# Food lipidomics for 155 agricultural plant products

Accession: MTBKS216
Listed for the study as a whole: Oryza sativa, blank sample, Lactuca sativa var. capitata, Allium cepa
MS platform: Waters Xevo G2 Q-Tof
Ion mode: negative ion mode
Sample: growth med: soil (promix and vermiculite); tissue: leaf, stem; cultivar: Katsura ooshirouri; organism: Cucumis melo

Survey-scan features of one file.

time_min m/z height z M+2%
1.64 144.882 2.4e2 - -
1.65 125.876 1.9e2 - -
1.65 263.890 2.5e2 - -
1.66 160.841 3.2e2 - -
1.67 136.055 3.2e2 - -
1.67 199.806 4.8e2 - -
1.67 261.895 3.6e2 - -
1.67 144.884 2.3e2 - -
1.68 130.045 2.8e2 - -
1.68 318.717 2.5e2 - -
1.68 255.822 6.1e2 - -
1.68 305.937 2.5e2 - -
1.69 257.819 6.4e2 - -
1.69 162.837 2.3e2 - -
1.69 148.049 2.2e2 - -
1.70 137.035 2.5e2 - -
1.70 123.056 2.5e2 - -
1.70 217.851 1.9e2 - -
1.70 222.837 1.9e2 - -
1.70 297.871 2.6e2 - -
1.71 162.841 2.8e2 - -
1.72 109.039 6.6e2 - -
1.72 257.816 5.9e2 - -
1.72 564.330 5.2e2 1 -
1.72 144.926 3.0e2 - -
1.73 144.879 3.6e2 - -
1.73 116.925 3.2e2 - -
1.73 691.449 2.4e2 - -
1.73 160.844 3.7e2 - -
1.74 146.964 2.2e2 - -
1.74 148.053 3.2e2 - -
1.75 564.341 4.2e2 - -
1.75 755.184 3.8e2 - -
1.75 144.932 2.0e2 - -
1.75 257.822 4.2e2 - -
1.76 180.841 6.7e2 - -
1.76 299.870 3.4e2 - -
1.76 200.856 2.0e2 - -
1.76 322.718 3.8e2 - -
1.76 101.934 2.6e2 - -
1.76 121.037 2.5e2 - -
1.77 144.884 3.1e2 - -
1.77 137.010 2.6e2 - -
1.77 137.007 2.1e2 - -
1.77 134.035 2.0e2 - -
1.78 261.893 4.4e2 - -
1.78 243.903 3.4e2 - -
1.78 301.866 2.0e2 - -
1.79 222.829 4.8e2 - -
1.79 125.036 3.6e2 - -
1.79 257.818 5.5e2 - -
1.79 263.895 2.7e2 - -
1.79 160.842 2.5e2 - -
1.80 339.201 3.6e2 - -
1.80 162.840 2.9e2 - -
1.81 255.826 5.7e2 - -
1.81 339.206 4.7e2 - -
1.81 136.045 2.7e2 - -
1.81 320.713 3.2e2 - -
1.81 691.443 1.9e2 - -
1.82 121.041 1.9e2 - -
1.83 243.892 2.9e2 - -
1.83 755.184 2.6e2 - -
1.84 210.944 2.6e2 - -
1.84 245.895 1.9e2 - -
1.85 123.055 3.5e2 - -
1.85 695.467 2.0e2 - -
1.86 322.712 3.4e2 - -
1.88 297.864 3.7e2 - -
1.88 263.891 4.0e2 - -
1.88 121.043 2.1e2 - -
1.89 199.808 4.5e2 - -
1.89 320.715 3.8e2 - -
1.89 106.042 3.1e2 - -
1.89 669.449 4.1e2 - -
1.89 142.883 2.4e2 - -
1.89 257.822 6.9e2 - -
1.90 613.236 3.5e2 - -
1.90 322.720 3.0e2 - -
1.90 101.937 2.1e2 - -
1.91 137.011 2.5e2 - -
1.91 160.838 2.3e2 - -
1.91 691.435 2.1e2 - -
1.92 199.806 5.5e2 - -
1.92 158.977 5.4e2 - -
1.92 263.886 2.2e2 - -
1.93 693.451 2.6e2 - -
1.93 259.817 2.9e2 - -
1.93 160.843 2.9e2 - -
1.93 261.890 2.6e2 - -
1.93 121.042 2.2e2 - -
1.94 255.823 5.8e2 - -
1.94 200.856 1.9e2 - -
1.94 134.040 2.6e2 - -
1.95 130.041 2.7e2 - -
1.95 168.986 2.3e2 - -
1.95 670.458 1.9e2 - -
1.96 137.007 2.8e2 - -
1.96 221.840 6.7e2 - -
1.96 320.722 3.1e2 - -
1.97 101.939 5.6e2 - -
1.97 695.462 2.4e2 - -
1.97 142.879 2.4e2 - -
1.97 257.818 5.4e2 - -
1.97 160.839 2.6e2 - -
1.98 146.965 2.4e2 - -
1.98 123.054 2.4e2 - -
1.99 158.978 6.9e2 - -
1.99 297.873 3.9e2 - -
1.99 261.896 3.1e2 - -
1.99 225.798 2.0e2 - -
1.99 263.892 3.0e2 - -
1.99 101.936 2.6e2 - -
1.99 303.934 2.4e2 - -
1.99 144.881 3.1e2 - -
1.99 478.117 2.0e2 - -
2.00 148.054 2.8e2 - -
2.01 255.823 6.4e2 - -
2.01 109.040 6.1e2 - -
2.01 320.717 4.0e2 - -
2.01 322.717 3.8e2 - -
2.02 540.337 2.9e2 - -
2.02 115.922 2.4e2 - -
2.03 755.192 3.0e2 - -
2.03 162.842 2.8e2 - -
2.03 101.933 2.5e2 - -
2.04 669.454 6.6e2 1 -
2.04 259.819 3.6e2 - -
2.05 243.895 3.0e2 - -
2.05 297.870 2.7e2 - -
2.06 180.844 4.6e2 - -
2.07 102.931 6.6e2 - -
2.07 134.895 2.9e2 - -
2.08 162.837 2.8e2 - -
2.08 144.927 5.2e2 - -
2.08 320.717 3.5e2 - -
2.08 243.900 5.7e2 - -
2.08 755.178 2.0e2 - -
2.09 130.043 2.0e2 - -
2.09 158.973 5.4e2 - -
2.10 297.874 2.1e2 - -
2.10 691.459 2.4e2 - -
2.11 693.438 4.0e2 - -
2.11 655.217 2.1e2 - -
2.11 303.946 2.0e2 - -
2.11 223.840 2.5e2 - -
2.11 755.189 2.0e2 - -
2.12 134.035 2.4e2 - -
2.12 670.463 4.4e2 - -
2.13 261.892 4.1e2 - -
2.13 158.977 6.6e2 - -
2.13 144.923 2.5e2 - -
2.14 691.443 2.4e2 - -
2.15 257.821 4.7e2 - -
2.15 263.889 3.8e2 - -
2.15 868.532 2.5e2 - -
2.16 199.809 3.0e2 - -
2.17 137.013 2.6e2 - -
2.18 180.840 5.6e2 - -
2.18 695.480 1.9e2 - -
2.19 663.349 2.5e2 - -
2.19 624.397 2.0e2 - -
2.20 673.253 7.1e2 - -
2.20 602.345 4.4e2 - -
2.20 600.347 6.3e2 - -
2.20 137.036 3.7e2 - -
2.21 627.370 7.2e2 - -
2.22 123.054 2.0e2 - -
2.24 101.938 3.2e2 - -
2.24 691.426 2.3e2 - -
2.25 134.034 5.1e2 - -
2.25 320.712 2.7e2 - -
2.26 627.361 6.1e2 - -
2.26 121.039 1.9e2 - -
2.26 297.871 3.0e2 - -
2.26 301.867 2.2e2 - -
2.27 243.900 3.7e2 - -
2.27 257.822 4.1e2 - -
2.27 160.843 3.2e2 - -
2.27 299.199 2.9e2 - -
2.28 144.923 3.1e2 - -
2.28 691.440 3.0e2 - -
2.29 261.893 3.2e2 - -
2.29 199.806 6.1e2 - -
2.29 146.036 2.2e2 - -
2.30 180.836 5.0e2 - -
2.30 671.468 2.9e2 - -
2.30 695.476 2.9e2 - -
2.31 134.037 2.8e2 - -
2.31 148.052 3.3e2 - -
2.31 271.236 3.2e2 - -
2.31 123.056 2.6e2 - -
2.31 137.005 2.5e2 - -
2.31 670.466 2.1e2 - -
2.32 257.819 6.8e2 - -
2.32 691.448 2.7e2 - -
2.32 671.450 2.5e2 - -
2.32 611.385 6.6e2 - -
2.32 101.930 2.6e2 - -
2.33 107.025 2.5e2 - -
